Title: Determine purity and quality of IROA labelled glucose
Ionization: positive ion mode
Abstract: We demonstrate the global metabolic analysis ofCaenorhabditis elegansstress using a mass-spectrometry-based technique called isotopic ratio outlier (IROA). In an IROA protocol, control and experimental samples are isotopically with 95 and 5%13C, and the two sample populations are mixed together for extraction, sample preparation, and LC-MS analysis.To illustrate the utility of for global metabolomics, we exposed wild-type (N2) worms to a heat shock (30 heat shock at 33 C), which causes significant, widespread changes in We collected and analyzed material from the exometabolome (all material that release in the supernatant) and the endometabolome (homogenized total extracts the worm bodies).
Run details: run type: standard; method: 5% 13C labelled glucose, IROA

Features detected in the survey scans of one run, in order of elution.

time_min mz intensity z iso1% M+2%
1.36 151.078 1.6e5 - - -
1.36 171.174 1.6e5 - - -
1.37 88.048 1.8e5 - - -
1.37 178.089 1.7e5 - - -
1.37 172.019 1.5e5 - - -
1.37 149.961 1.4e5 - - -
1.37 200.972 6.0e5 - - -
1.37 133.079 3.1e5 - - -
1.37 144.024 1.5e5 - - -
1.37 173.052 1.4e5 - - -
1.38 146.019 2.3e5 - - -
1.38 164.030 2.9e5 - - -
1.38 162.051 1.5e5 - - -
1.39 201.185 1.3e5 - - -
1.39 190.089 1.9e5 - - -
1.39 223.094 1.5e5 - - -
1.39 284.153 1.5e5 - - -
1.39 116.107 1.4e5 - - -
1.40 131.044 4.4e5 - - -
1.40 89.507 1.5e5 - - -
1.40 143.070 1.4e5 - - -
1.40 151.039 2.2e5 - - -
1.40 133.043 2.0e5 - - -
1.41 133.064 3.3e5 - - -
1.41 217.180 1.7e5 - - -
1.41 162.002 1.5e5 - - -
1.42 113.986 1.4e5 - - -
1.42 102.128 1.3e5 - - -
1.43 142.962 4.6e5 - - -
1.43 133.064 3.2e5 - - -
1.43 245.063 6.9e5 - - -
1.43 117.960 2.5e5 - - -
1.43 187.060 1.9e5 - - -
1.44 246.067 2.6e5 - - -
1.44 205.071 2.4e5 - - -
1.44 151.089 2.1e5 - - -
1.44 89.051 2.0e5 - - -
1.44 133.076 1.7e5 - - -
1.44 181.988 1.6e5 - - -
1.44 112.076 1.4e5 - - -
1.44 130.032 1.3e5 - - -
1.45 151.064 2.6e5 - - -
1.45 104.043 1.7e5 - - -
1.45 133.055 1.7e5 - - -
1.45 95.050 1.5e5 - - -
1.45 173.052 1.4e5 - - -
1.45 169.086 1.3e5 - - -
1.46 235.101 7.2e5 1 23 -
1.46 203.107 2.0e5 - - -
1.46 89.940 1.6e5 - - -
1.46 145.086 1.3e5 - - -
1.46 123.035 1.4e5 - - -
1.46 202.115 1.3e5 - - -
1.46 93.070 1.3e5 - - -
1.47 216.087 2.9e5 - - -
1.47 112.121 1.3e5 - - -
1.47 217.090 1.6e5 - - -
1.47 164.063 1.3e5 - - -
1.48 133.064 3.2e5 - - -
1.48 126.956 2.0e5 - - -
1.48 413.266 1.8e5 - - -
1.48 712.235 1.4e5 - - -
1.48 146.961 5.6e5 - - -
1.48 141.978 3.8e5 - - -
1.48 151.064 2.7e5 - - -
1.48 217.180 1.8e5 - - -
1.48 89.507 1.4e5 - - -
1.48 185.154 1.4e5 - - -
1.49 130.050 8.7e5 - - -
1.49 211.110 1.9e5 - - -
1.49 162.051 1.3e5 - - -
1.49 163.940 1.3e5 - - -
1.50 108.081 1.3e5 - - -
1.50 128.971 2.7e5 - - -
1.50 192.922 1.9e5 - - -
1.50 249.185 1.8e5 - - -
1.50 100.033 1.7e5 - - -
1.50 146.039 1.5e5 - - -
1.50 186.076 1.5e5 - - -
1.51 133.064 3.7e5 - - -
1.51 211.077 1.5e5 - - -
1.51 101.024 1.3e5 - - -
1.53 137.091 1.4e5 - - -
1.54 122.028 3.2e5 - - -
1.54 95.050 1.3e5 - - -
1.54 152.071 1.3e5 - - -
1.54 152.115 1.3e5 - - -
1.54 140.115 1.3e5 - - -
1.55 299.126 1.4e5 - - -
1.55 113.986 1.7e5 - - -
1.55 181.086 1.4e5 - - -
1.55 79.055 1.3e5 - - -
1.56 519.139 1.3e5 - - -
1.56 128.082 1.3e5 - - -
1.56 100.932 1.3e5 - - -
1.56 133.079 3.4e5 - - -
1.56 89.040 2.3e5 - - -
1.56 712.235 1.6e5 - - -
1.56 105.034 1.5e5 - - -
1.56 217.159 1.5e5 - - -
1.56 221.074 1.5e5 - - -
1.56 193.099 1.4e5 - - -
1.57 160.972 2.0e5 - - -
1.57 112.121 1.4e5 - - -
1.57 177.127 1.4e5 - - -
1.58 123.035 1.4e5 - - -
1.58 104.050 1.3e5 - - -
1.58 121.029 1.6e5 - - -
1.59 105.026 2.7e5 - - -
1.59 96.531 2.6e5 - - -
1.59 89.034 1.5e5 - - -
1.59 118.968 1.4e5 - - -
1.60 163.097 1.9e5 - - -
1.60 88.048 1.6e5 - - -
1.60 184.100 1.5e5 - - -
1.60 160.972 1.4e5 - - -
1.60 102.049 1.6e5 - - -
1.61 133.075 1.4e5 - - -
1.61 89.108 1.4e5 - - -
1.61 284.153 1.3e5 - - -
1.61 130.032 1.3e5 - - -
1.61 208.944 1.9e5 - - -
1.61 519.139 1.4e5 - - -
1.62 83.537 1.5e5 - - -
1.62 116.107 1.5e5 - - -
1.62 151.020 1.3e5 - - -
1.62 185.984 1.3e5 - - -
1.62 133.064 3.3e5 - - -
1.62 143.070 1.4e5 - - -
1.62 108.081 1.3e5 - - -
1.62 73.029 1.3e5 - - -
1.63 133.055 2.0e5 - - -
1.63 100.048 1.5e5 - - -
1.63 118.943 1.4e5 - - -
1.63 118.058 1.3e5 - - -
1.63 156.973 5.0e5 - - -
1.63 94.066 1.9e5 - - -
1.63 151.078 1.7e5 - - -
1.63 146.997 1.5e5 - - -
1.64 152.071 1.4e5 - - -
1.65 151.064 2.8e5 - - -
1.65 144.542 1.9e5 - - -
1.65 160.972 1.6e5 - - -
1.65 185.154 1.5e5 - - -
1.66 198.079 1.5e5 - - -
1.67 104.050 1.7e5 - - -
1.67 136.073 1.7e5 - - -
1.67 185.989 1.4e5 - - -
1.67 133.064 3.1e5 - - -
1.67 102.049 1.5e5 - - -
1.68 169.159 1.4e5 - - -
1.68 100.983 1.4e5 - - -
1.68 105.046 1.3e5 - - -
1.68 145.086 1.7e5 - - -
1.68 88.048 1.7e5 - - -
1.68 79.055 1.5e5 - - -
1.68 223.109 1.5e5 - - -
1.68 100.048 1.3e5 - - -
1.69 163.998 1.6e5 - - -
1.69 131.107 1.3e5 - - -
1.69 133.064 2.8e5 - - -
1.69 89.045 1.6e5 - - -
1.70 151.089 2.6e5 - - -
1.70 89.051 2.4e5 - - -
1.70 197.059 2.0e5 - - -
1.70 94.046 1.8e5 - - -
1.70 413.266 1.8e5 - - -
1.70 145.059 1.8e5 - - -
1.70 173.052 1.5e5 - - -
1.70 178.002 1.3e5 - - -
1.70 184.100 1.4e5 - - -
1.71 519.139 1.4e5 - - -
1.72 132.083 2.4e5 - - -
1.72 90.092 1.6e5 - - -
1.72 136.038 1.4e5 - - -
1.72 253.033 1.4e5 - - -
1.72 128.082 1.3e5 - - -
1.72 202.988 1.3e5 - - -
1.73 87.063 1.3e5 - - -
1.73 102.049 1.5e5 - - -
1.73 225.097 1.5e5 - - -
1.74 110.009 4.2e5 - - -
1.74 175.131 1.8e5 - - -
1.74 264.144 1.4e5 - - -
1.74 299.126 1.3e5 - - -
1.74 171.084 1.3e5 - - -
1.74 169.086 1.3e5 - - -
1.74 151.064 2.9e5 - - -
1.74 102.128 1.6e5 - - -
1.74 153.058 1.4e5 - - -
1.74 104.050 1.4e5 - - -
1.74 130.032 1.3e5 - - -
1.74 133.043 1.3e5 - - -
1.75 101.024 4.0e5 - - -
1.75 160.972 2.0e5 - - -
1.75 271.263 1.3e5 - - -
1.75 121.040 2.1e5 - - -
1.75 200.173 2.0e5 - - -
1.75 209.154 1.8e5 - - -
1.75 162.051 1.7e5 - - -
1.75 94.066 1.6e5 - - -
1.75 87.027 1.6e5 - - -
1.75 146.997 1.5e5 - - -
1.75 89.108 1.3e5 - - -
1.76 139.050 4.5e5 - - -
1.76 112.076 1.3e5 - - -
1.76 89.034 1.4e5 - - -
1.77 133.064 3.2e5 - - -
1.77 131.033 2.6e5 - - -
1.77 118.943 1.7e5 - - -
1.77 190.090 1.6e5 - - -
1.77 202.115 1.6e5 - - -
1.77 119.107 1.5e5 - - -
1.77 108.039 1.5e5 - - -
1.77 221.074 1.5e5 - - -
1.77 151.065 2.1e5 - - -
1.77 712.235 1.5e5 - - -
1.77 113.986 1.4e5 - - -
1.77 151.020 1.4e5 - - -
1.77 114.055 1.3e5 - - -
1.77 123.035 1.3e5 - - -
1.79 171.099 1.6e5 - - -
1.79 184.100 1.5e5 - - -
1.79 144.542 1.4e5 - - -
1.79 201.008 1.3e5 - - -
1.80 156.102 1.6e5 - - -
1.80 169.159 1.4e5 - - -
1.80 105.034 1.4e5 - - -
1.80 121.029 1.7e5 - - -
1.80 174.562 1.6e5 - - -
1.80 225.097 1.6e5 - - -
1.80 149.117 1.5e5 - - -
1.81 224.044 1.7e5 - - -
1.81 284.152 1.5e5 - - -
1.81 126.990 1.4e5 - - -
1.81 133.055 1.9e5 - - -
1.81 202.988 1.6e5 - - -
1.81 211.077 1.4e5 - - -
1.82 169.047 1.6e5 - - -
1.82 198.079 1.6e5 - - -
1.82 299.126 1.6e5 - - -
1.82 160.973 2.0e5 - - -
1.82 133.075 1.8e5 - - -
1.83 97.969 1.5e5 - - -
1.83 89.507 1.9e5 - - -
1.83 177.055 1.9e5 - - -
1.83 253.032 1.5e5 - - -
1.84 146.982 2.4e5 - - -
1.84 174.984 2.1e5 - - -
1.84 118.058 1.7e5 - - -
1.84 199.206 1.9e5 - - -
1.84 146.997 1.6e5 - - -
1.84 145.086 1.6e5 - - -
1.84 177.014 1.4e5 - - -
1.85 133.064 3.3e5 - - -
1.85 96.021 2.3e5 - - -
1.85 153.058 1.8e5 - - -
1.85 712.235 1.5e5 - - -
1.85 178.951 1.4e5 - - -
1.85 201.185 1.3e5 - - -
1.85 193.100 1.3e5 - - -
1.86 140.951 4.1e5 - - -
1.86 186.185 1.7e5 - - -
1.86 217.003 1.5e5 - - -
1.87 149.083 2.2e5 - - -
1.87 190.993 1.6e5 - - -
1.87 324.217 1.4e5 - - -
1.87 226.955 1.3e5 - - -
1.88 231.055 2.8e5 - - -
1.88 89.051 1.8e5 - - -
1.88 100.932 1.3e5 - - -
1.88 133.064 3.4e5 - - -
1.88 99.056 1.6e5 - - -
1.89 111.528 2.3e5 - - -
1.89 151.064 2.6e5 - - -
1.90 89.108 1.7e5 - - -
1.90 105.070 2.6e5 - - -
1.90 143.070 1.7e5 - - -
1.90 163.998 1.6e5 - - -
1.90 519.139 1.6e5 - - -
1.90 102.049 1.4e5 - - -
1.91 206.064 2.2e5 - - -
1.91 236.222 1.4e5 - - -
1.91 271.263 1.3e5 - - -
1.91 593.158 1.3e5 - - -
1.91 264.144 1.4e5 - - -
1.92 94.046 1.6e5 - - -
1.93 205.107 1.3e5 - - -
1.93 185.984 1.3e5 - - -
1.94 105.037 8.9e5 - - -
1.94 136.073 1.9e5 - - -
1.94 167.056 1.8e5 - - -
1.94 113.986 1.5e5 - - -
1.94 119.107 1.4e5 - - -
1.95 413.266 1.6e5 - - -
1.95 153.956 1.5e5 - - -
1.95 126.990 1.5e5 - - -
1.95 130.032 1.4e5 - - -
1.95 151.039 1.4e5 - - -
1.95 184.100 1.3e5 - - -
1.95 79.520 3.8e5 - - -
1.95 136.039 1.5e5 - - -
1.95 299.126 1.4e5 - - -
1.96 144.542 2.1e5 - - -
1.96 89.051 1.4e5 - - -
1.96 133.064 3.4e5 - - -
1.96 90.092 1.7e5 - - -
1.96 226.128 1.4e5 - - -
1.96 108.081 1.3e5 - - -
1.97 124.039 1.9e5 - - -
1.97 102.128 1.7e5 - - -
1.97 138.136 1.5e5 - - -
1.98 133.079 4.0e5 - - -
1.98 209.154 1.6e5 - - -
1.98 83.537 1.3e5 - - -
1.98 79.055 1.3e5 - - -
1.98 131.107 1.3e5 - - -
2.00 90.055 3.0e5 - - -
2.00 133.043 1.9e5 - - -
2.00 197.059 1.6e5 - - -
2.00 102.049 1.4e5 - - -
2.00 113.986 1.3e5 - - -
2.00 151.064 2.8e5 - - -
2.00 211.077 1.7e5 - - -
2.00 143.034 1.5e5 - - -
2.00 145.086 1.4e5 - - -
2.01 223.094 1.6e5 - - -
2.01 182.962 1.4e5 - - -
2.01 180.087 1.6e5 - - -
2.01 114.055 1.5e5 - - -
2.02 257.147 2.0e5 - - -
2.02 116.534 1.6e5 - - -
2.02 116.107 1.5e5 - - -
2.02 229.216 1.5e5 - - -
2.02 112.121 1.4e5 - - -
2.02 91.047 1.3e5 - - -
2.03 162.051 1.4e5 - - -
2.03 146.039 1.3e5 - - -
2.03 126.990 1.3e5 - - -
2.03 217.960 2.8e5 - - -
2.03 165.557 1.7e5 - - -
2.04 712.235 1.4e5 - - -
2.04 94.066 1.7e5 - - -
2.04 97.969 1.4e5 - - -
2.05 133.064 3.2e5 - - -
2.05 89.507 1.8e5 - - -
2.05 140.982 3.2e5 - - -
2.05 117.935 1.7e5 - - -
2.05 197.059 1.4e5 - - -
2.06 133.043 1.7e5 - - -
2.07 225.097 2.0e5 - - -
2.07 186.185 1.5e5 - - -
2.07 99.034 1.4e5 - - -
2.07 151.064 2.8e5 - - -
2.07 169.086 1.6e5 - - -
2.08 159.117 1.7e5 - - -
2.08 136.038 1.6e5 - - -
2.08 102.042 1.5e5 - - -
2.08 151.039 1.4e5 - - -
2.08 237.185 1.4e5 - - -
2.09 92.034 2.8e5 - - -
2.09 151.089 2.4e5 - - -
2.09 89.051 1.9e5 - - -
2.09 75.036 1.9e5 - - -
2.09 190.090 1.9e5 - - -
2.09 133.075 1.7e5 - - -
2.09 102.128 1.5e5 - - -
2.09 169.159 1.5e5 - - -
2.09 177.014 1.4e5 - - -
2.10 102.049 1.6e5 - - -
2.10 138.136 1.5e5 - - -
2.10 145.059 1.4e5 - - -
2.10 249.185 1.9e5 - - -
2.10 284.153 1.6e5 - - -
2.10 163.940 1.5e5 - - -
2.10 152.071 1.4e5 - - -
2.10 142.123 1.3e5 - - -
2.11 108.039 1.6e5 - - -
2.11 116.534 1.6e5 - - -
2.11 152.115 1.6e5 - - -
2.11 91.025 1.5e5 - - -
2.11 226.128 1.5e5 - - -
2.11 145.086 1.6e5 - - -
2.11 190.993 1.5e5 - - -
2.13 100.040 4.0e5 - - -
2.13 100.932 1.5e5 - - -
2.13 131.107 1.4e5 - - -
2.14 193.100 1.5e5 - - -
2.14 140.115 1.3e5 - - -
2.15 102.536 1.9e5 - - -
2.15 105.037 9.2e5 - - -
2.15 133.043 1.9e5 - - -
2.15 184.100 1.6e5 - - -
2.15 104.050 1.6e5 - - -
2.16 185.190 1.9e5 - - -
2.16 146.072 1.8e5 - - -
2.16 186.076 1.7e5 - - -
2.16 145.059 1.6e5 - - -
2.16 151.064 3.0e5 - - -
2.16 135.063 2.4e5 - - -
